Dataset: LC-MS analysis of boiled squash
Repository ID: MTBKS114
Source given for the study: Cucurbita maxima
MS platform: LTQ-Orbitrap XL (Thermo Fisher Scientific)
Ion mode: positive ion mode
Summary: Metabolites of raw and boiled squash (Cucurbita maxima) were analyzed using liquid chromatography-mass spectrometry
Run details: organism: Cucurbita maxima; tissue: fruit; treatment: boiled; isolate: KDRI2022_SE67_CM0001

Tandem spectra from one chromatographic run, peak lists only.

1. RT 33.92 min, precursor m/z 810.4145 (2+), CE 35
strong (>30%): 679.838 736.580
medium (5-30%): 666.287 680.530 722.668 737.497 787.850 788.496 793.122 1065.391 1164.555 1165.505 1221.460 1222.513

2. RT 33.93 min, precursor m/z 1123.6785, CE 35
strong (>30%): 1065.581
medium (5-30%): 994.543 1105.629
weak (<5%): 1037.617

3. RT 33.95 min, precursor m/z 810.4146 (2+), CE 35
strong (>30%): 680.024 736.374 737.005 1164.444
medium (5-30%): 665.810 666.577 680.982 722.396 723.071 787.824 788.628 1065.403 1165.540 1221.446

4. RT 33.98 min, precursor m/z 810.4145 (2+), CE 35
strong (>30%): 679.794 680.497 736.368 737.031
medium (5-30%): 666.078 722.696 788.087 793.216 1065.416 1066.489 1164.516 1165.502 1221.547 1222.543

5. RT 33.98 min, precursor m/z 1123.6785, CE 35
strong (>30%): 1065.532
medium (5-30%): 994.523 1105.564
weak (<5%): 1037.612

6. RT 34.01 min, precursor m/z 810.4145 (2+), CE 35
strong (>30%): 680.033 736.374 737.002 1164.459
medium (5-30%): 666.083 680.852 722.576 727.660 788.165 793.578 1065.426 1165.537 1221.460 1222.544

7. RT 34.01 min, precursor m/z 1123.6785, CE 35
strong (>30%): 1065.565
medium (5-30%): 994.508 1105.580
weak (<5%): 1037.591

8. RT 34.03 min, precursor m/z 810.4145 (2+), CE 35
strong (>30%): 679.764 680.517 736.329 737.026
medium (5-30%): 666.107 722.713 787.849 788.523 793.110 1065.417 1164.504 1165.535 1221.484 1222.455

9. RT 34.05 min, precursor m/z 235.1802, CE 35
strong (>30%): 86.042
weak (<5%): 87.038

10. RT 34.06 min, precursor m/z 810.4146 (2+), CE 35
strong (>30%): 679.839 736.536
medium (5-30%): 666.219 680.552 722.658 727.764 737.438 788.092 793.467 1065.407 1164.478 1165.489 1221.489 1222.519

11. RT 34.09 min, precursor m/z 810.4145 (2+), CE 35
strong (>30%): 679.876 736.520
medium (5-30%): 666.096 680.549 722.387 723.079 727.610 737.401 788.070 793.144 1065.371 1164.466 1165.535 1221.513

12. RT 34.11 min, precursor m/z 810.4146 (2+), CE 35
strong (>30%): 680.089 736.306 737.067 1164.478
medium (5-30%): 666.036 680.990 722.308 723.049 727.723 788.139 793.557 1065.384 1165.516 1221.547

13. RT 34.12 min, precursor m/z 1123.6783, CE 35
strong (>30%): 1065.530
medium (5-30%): 994.701 1105.620

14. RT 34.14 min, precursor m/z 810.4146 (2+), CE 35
strong (>30%): 680.517 736.577
medium (5-30%): 665.860 666.488 679.777 722.360 723.038 737.521 787.876 788.542 1065.482 1164.486 1165.483 1221.511

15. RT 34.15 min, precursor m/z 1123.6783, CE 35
strong (>30%): 1065.577
medium (5-30%): 994.526 1105.611
weak (<5%): 1037.595

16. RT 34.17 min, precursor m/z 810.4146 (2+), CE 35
strong (>30%): 680.039 736.555
medium (5-30%): 666.067 680.943 722.369 723.073 727.701 737.482 788.082 793.655 1065.390 1164.490 1165.486 1221.464

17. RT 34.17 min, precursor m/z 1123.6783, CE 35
strong (>30%): 1065.618
medium (5-30%): 994.548 1105.618
weak (<5%): 1037.554

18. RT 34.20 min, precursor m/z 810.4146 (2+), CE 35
strong (>30%): 736.560
medium (5-30%): 665.867 666.523 679.791 680.403 681.066 722.609 737.455 788.099 793.566 1065.484 1164.470 1165.428 1221.496

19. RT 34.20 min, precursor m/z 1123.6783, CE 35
strong (>30%): 1065.534
medium (5-30%): 994.537 1105.608
weak (<5%): 1037.642

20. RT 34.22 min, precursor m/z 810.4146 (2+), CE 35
strong (>30%): 679.769 680.511 736.375 737.053 1164.491
medium (5-30%): 665.827 666.560 722.632 788.004 793.150 1065.436 1165.491 1221.513 1222.564

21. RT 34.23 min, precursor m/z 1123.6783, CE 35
strong (>30%): 1065.571
medium (5-30%): 994.538 1105.594
weak (<5%): 1037.513

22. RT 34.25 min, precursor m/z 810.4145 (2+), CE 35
strong (>30%): 679.844 736.576
medium (5-30%): 666.089 680.546 722.563 727.943 737.509 788.084 793.104 1065.518 1164.469 1165.500 1221.541
weak (<5%): 1222.557

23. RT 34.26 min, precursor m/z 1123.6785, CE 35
strong (>30%): 1065.535
medium (5-30%): 994.586 1105.581

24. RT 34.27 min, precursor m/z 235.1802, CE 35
strong (>30%): 86.011
medium (5-30%): 87.112

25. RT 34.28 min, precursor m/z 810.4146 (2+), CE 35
strong (>30%): 679.803 680.538 736.371 737.035
medium (5-30%): 666.105 722.425 723.266 788.058 793.577 1065.420 1164.452 1165.479 1221.465 1222.532

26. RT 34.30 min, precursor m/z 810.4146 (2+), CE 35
strong (>30%): 679.877 736.552
medium (5-30%): 666.068 680.530 722.389 723.056 727.645 737.488 788.120 793.629 1065.427 1164.511 1165.469 1221.552

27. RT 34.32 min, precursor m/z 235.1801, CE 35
strong (>30%): 86.060
weak (<5%): 87.060

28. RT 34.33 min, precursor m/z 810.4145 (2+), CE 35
strong (>30%): 679.928 736.434
medium (5-30%): 665.995 722.489 727.754 787.795 793.523 801.671 994.404 1065.400 1164.452 1165.561 1221.540
weak (<5%): 788.409

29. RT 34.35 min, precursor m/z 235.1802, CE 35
strong (>30%): 86.012
medium (5-30%): 87.041

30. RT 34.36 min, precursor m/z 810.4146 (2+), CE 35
strong (>30%): 679.974 736.271 736.917
medium (5-30%): 665.999 722.532 788.001 793.140 801.688 994.381 1065.332 1164.491 1165.570 1221.522

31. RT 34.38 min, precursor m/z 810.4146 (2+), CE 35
strong (>30%): 680.037 736.538
medium (5-30%): 666.082 680.970 722.309 723.062 737.473 787.712 788.519 793.802 1065.418 1164.472 1165.436 1221.432

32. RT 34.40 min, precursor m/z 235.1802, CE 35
strong (>30%): 86.051
medium (5-30%): 87.107

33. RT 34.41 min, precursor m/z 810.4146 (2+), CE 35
strong (>30%): 679.832 736.343 1164.480
medium (5-30%): 665.983 680.456 722.523 736.956 787.993 793.489 801.729 994.367 1065.385 1165.660 1221.562

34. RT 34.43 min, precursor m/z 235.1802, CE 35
strong (>30%): 86.023
medium (5-30%): 87.070

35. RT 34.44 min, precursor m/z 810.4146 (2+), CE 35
strong (>30%): 679.963 736.456
medium (5-30%): 665.974 722.515 788.032 793.384 801.633 994.407 1065.416 1164.426 1165.517 1221.482

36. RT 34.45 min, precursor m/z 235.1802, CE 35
strong (>30%): 86.045
medium (5-30%): 87.082

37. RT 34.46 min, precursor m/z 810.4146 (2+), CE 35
strong (>30%): 679.897 736.287 1164.466
medium (5-30%): 665.921 722.355 727.585 736.923 787.983 793.153 801.686 994.346 1065.384 1165.552 1221.479

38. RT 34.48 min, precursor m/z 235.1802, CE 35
strong (>30%): 86.067
weak (<5%): 87.033

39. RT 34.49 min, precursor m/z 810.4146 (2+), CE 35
strong (>30%): 679.946 736.429
medium (5-30%): 666.013 722.584 787.987 793.534 801.634 1065.412 1164.486 1165.542 1221.510
weak (<5%): 994.293

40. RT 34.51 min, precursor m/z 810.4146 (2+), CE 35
strong (>30%): 679.779 736.279 736.909
medium (5-30%): 665.981 680.417 722.546 787.790 793.204 801.676 994.387 1065.377 1164.502 1165.554 1221.467

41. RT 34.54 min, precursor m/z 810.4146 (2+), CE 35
strong (>30%): 679.922 736.478
medium (5-30%): 666.026 722.512 787.877 793.445 801.611 994.383 1065.459 1164.476 1165.519 1221.556

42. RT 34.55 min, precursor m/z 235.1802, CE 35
strong (>30%): 86.027
medium (5-30%): 87.083

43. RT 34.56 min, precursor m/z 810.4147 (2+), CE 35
strong (>30%): 679.730 736.267
medium (5-30%): 665.801 680.377 722.520 727.640 736.927 788.027 793.250 801.633 1065.443 1164.504 1165.568 1221.465

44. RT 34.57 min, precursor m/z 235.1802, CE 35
strong (>30%): 86.010
medium (5-30%): 87.140

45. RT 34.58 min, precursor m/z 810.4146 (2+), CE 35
strong (>30%): 679.797 736.474
medium (5-30%): 666.008 680.427 722.539 727.613 787.837 793.214 801.834 994.410 1065.463 1164.451 1165.584 1221.535

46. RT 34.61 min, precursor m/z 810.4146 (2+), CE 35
strong (>30%): 679.942 736.463
medium (5-30%): 665.799 722.601 787.819 793.156 1065.423 1164.428 1165.576 1221.545
weak (<5%): 666.520 994.378 1222.634

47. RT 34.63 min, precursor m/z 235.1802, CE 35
strong (>30%): 86.045
medium (5-30%): 87.062

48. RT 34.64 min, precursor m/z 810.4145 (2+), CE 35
strong (>30%): 679.943 736.299 736.914 1164.451
medium (5-30%): 665.966 722.560 787.980 793.192 801.656 994.374 1065.411 1165.473 1221.586
weak (<5%): 728.072

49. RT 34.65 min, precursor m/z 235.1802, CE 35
strong (>30%): 86.045

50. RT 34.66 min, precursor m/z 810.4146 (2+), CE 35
strong (>30%): 679.959 736.344 1164.518
medium (5-30%): 665.976 722.564 736.989 788.008 793.151 801.660 994.425 1065.464 1165.509 1221.469 1222.589

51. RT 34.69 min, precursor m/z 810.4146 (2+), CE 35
strong (>30%): 679.928 736.432
medium (5-30%): 665.793 722.576 727.822 787.968 793.231 801.642 994.430 1065.466 1164.462 1165.632 1221.531
weak (<5%): 666.437

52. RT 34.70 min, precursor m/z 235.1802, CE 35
strong (>30%): 86.041
medium (5-30%): 87.028

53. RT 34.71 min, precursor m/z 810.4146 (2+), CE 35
strong (>30%): 679.942 736.444
medium (5-30%): 665.969 722.321 787.963 801.849 994.428 1065.392 1164.428 1165.592 1221.539
weak (<5%): 722.985 727.604 793.419

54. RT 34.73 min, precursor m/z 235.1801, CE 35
strong (>30%): 86.073
weak (<5%): 87.101

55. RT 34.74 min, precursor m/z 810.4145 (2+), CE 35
strong (>30%): 679.922 736.468
medium (5-30%): 665.979 722.484 788.031 994.397 1065.432 1164.469 1165.435 1221.463
weak (<5%): 727.677 792.963 802.007

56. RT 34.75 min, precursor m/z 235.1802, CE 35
strong (>30%): 86.000
weak (<5%): 87.023

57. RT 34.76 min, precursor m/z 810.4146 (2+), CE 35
strong (>30%): 680.294 736.341 737.073 1164.451
medium (5-30%): 666.081 679.660 722.418 723.162 788.092 793.174 1065.427 1165.447 1221.500 1222.554

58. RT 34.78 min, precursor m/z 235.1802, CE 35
strong (>30%): 86.039
medium (5-30%): 87.016

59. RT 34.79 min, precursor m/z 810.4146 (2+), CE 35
strong (>30%): 679.800 736.569
medium (5-30%): 665.791 666.427 680.531 722.654 727.696 737.527 788.104 793.556 1065.381 1164.439 1165.548 1221.530

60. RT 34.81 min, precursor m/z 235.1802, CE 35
strong (>30%): 86.021
medium (5-30%): 87.095

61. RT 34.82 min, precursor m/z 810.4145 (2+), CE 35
strong (>30%): 679.720 736.556
medium (5-30%): 665.839 666.549 680.539 722.592 737.446 788.105 793.550 1065.380 1164.503 1165.574 1221.537 1222.491

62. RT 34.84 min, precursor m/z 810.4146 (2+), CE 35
strong (>30%): 736.534
medium (5-30%): 666.203 679.804 680.499 722.590 737.442 788.102 793.099 1065.410 1164.418 1165.499 1221.525 1222.519
weak (<5%): 727.670

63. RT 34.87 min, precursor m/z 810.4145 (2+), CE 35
strong (>30%): 679.826 736.715
medium (5-30%): 665.825 666.587 680.435 681.084 722.583 736.065 788.140 793.269 1065.413 1164.470 1165.514 1221.536

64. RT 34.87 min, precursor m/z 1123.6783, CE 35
strong (>30%): 1065.611
medium (5-30%): 994.511 1105.570

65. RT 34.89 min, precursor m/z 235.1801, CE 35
strong (>30%): 86.060
medium (5-30%): 87.008

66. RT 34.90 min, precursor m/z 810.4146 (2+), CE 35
strong (>30%): 679.763 680.498 736.608
medium (5-30%): 666.039 722.601 735.961 737.533 788.055 793.636 1065.451 1164.503 1165.539 1221.539
weak (<5%): 727.676

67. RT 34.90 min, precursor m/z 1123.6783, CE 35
strong (>30%): 1065.553
medium (5-30%): 994.519 1105.574
weak (<5%): 1037.663

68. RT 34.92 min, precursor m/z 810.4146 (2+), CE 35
strong (>30%): 680.001 736.328 736.985 788.092 1164.487
medium (5-30%): 665.756 666.604 681.009 722.626 793.269 1065.415 1165.467 1221.485 1222.536

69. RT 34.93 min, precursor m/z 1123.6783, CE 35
strong (>30%): 1065.550
medium (5-30%): 994.544 1105.604
weak (<5%): 1037.598

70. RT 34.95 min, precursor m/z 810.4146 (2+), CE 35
strong (>30%): 680.044 736.539
medium (5-30%): 666.088 680.947 722.401 723.069 737.412 788.150 793.333 1065.386 1066.497 1164.456 1165.501 1221.546

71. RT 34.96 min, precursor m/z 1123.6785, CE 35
strong (>30%): 1065.535
medium (5-30%): 994.544 1105.606
weak (<5%): 1037.553

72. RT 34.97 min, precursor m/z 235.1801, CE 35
strong (>30%): 86.019
weak (<5%): 87.135

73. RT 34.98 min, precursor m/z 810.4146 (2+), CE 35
strong (>30%): 679.846 736.534
medium (5-30%): 666.095 680.544 722.543 737.512 788.093 793.181 1065.481 1066.552 1164.458 1165.494 1221.507
weak (<5%): 1222.520

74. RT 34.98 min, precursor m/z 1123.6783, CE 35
strong (>30%): 1065.570
medium (5-30%): 994.537 1105.573
weak (<5%): 1037.623 1066.551

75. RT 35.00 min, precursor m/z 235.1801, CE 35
strong (>30%): 86.037
medium (5-30%): 87.059

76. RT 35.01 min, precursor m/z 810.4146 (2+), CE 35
strong (>30%): 679.774 736.545
medium (5-30%): 666.022 666.844 680.382 680.991 722.558 737.445 788.169 1065.385 1164.518 1165.459 1221.460
weak (<5%): 727.773

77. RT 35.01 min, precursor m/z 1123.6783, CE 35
strong (>30%): 1065.592
medium (5-30%): 994.499 1105.598

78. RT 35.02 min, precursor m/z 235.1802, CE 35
strong (>30%): 85.998
medium (5-30%): 87.042

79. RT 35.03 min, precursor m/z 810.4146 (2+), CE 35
strong (>30%): 679.774 680.586 736.595
medium (5-30%): 666.066 722.586 737.451 788.058 793.127 994.346 1065.331 1164.475 1165.515 1221.518 1222.564

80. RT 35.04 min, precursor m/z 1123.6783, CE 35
strong (>30%): 1065.547
medium (5-30%): 994.537 1037.632 1105.664

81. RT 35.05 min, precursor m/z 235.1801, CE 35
strong (>30%): 86.027
weak (<5%): 87.009

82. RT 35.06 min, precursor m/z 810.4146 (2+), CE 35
strong (>30%): 680.046 736.342 737.036
medium (5-30%): 666.200 680.972 722.669 727.652 788.075 793.197 1065.349 1164.455 1165.464 1221.523 1222.584

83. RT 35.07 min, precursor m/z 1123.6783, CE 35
strong (>30%): 1065.591
medium (5-30%): 994.518 1105.623

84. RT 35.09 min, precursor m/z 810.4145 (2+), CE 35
strong (>30%): 736.570
medium (5-30%): 666.039 679.695 680.354 680.985 722.618 737.495 788.020 793.508 1065.403 1164.466 1165.524 1221.497
weak (<5%): 994.399

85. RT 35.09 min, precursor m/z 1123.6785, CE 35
strong (>30%): 1065.534
medium (5-30%): 994.544 1105.618
weak (<5%): 1037.598

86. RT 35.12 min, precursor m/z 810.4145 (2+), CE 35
strong (>30%): 679.791 680.525 736.530
medium (5-30%): 666.038 722.598 737.480 788.095 793.589 1065.475 1164.449 1165.454 1221.491 1222.481
weak (<5%): 792.883

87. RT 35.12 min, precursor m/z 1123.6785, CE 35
strong (>30%): 1065.558
medium (5-30%): 994.576 1105.560
weak (<5%): 1037.631

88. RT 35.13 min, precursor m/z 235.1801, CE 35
strong (>30%): 86.041
medium (5-30%): 87.098

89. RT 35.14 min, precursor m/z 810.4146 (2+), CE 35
strong (>30%): 680.037 736.340 737.036 1164.496
medium (5-30%): 666.038 681.043 722.650 728.234 788.040 793.384 1065.383 1165.515 1221.554 1222.464

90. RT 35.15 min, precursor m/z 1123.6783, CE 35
strong (>30%): 1065.581
medium (5-30%): 994.487 1105.579
weak (<5%): 1037.591

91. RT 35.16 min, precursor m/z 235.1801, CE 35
strong (>30%): 86.051
medium (5-30%): 87.075
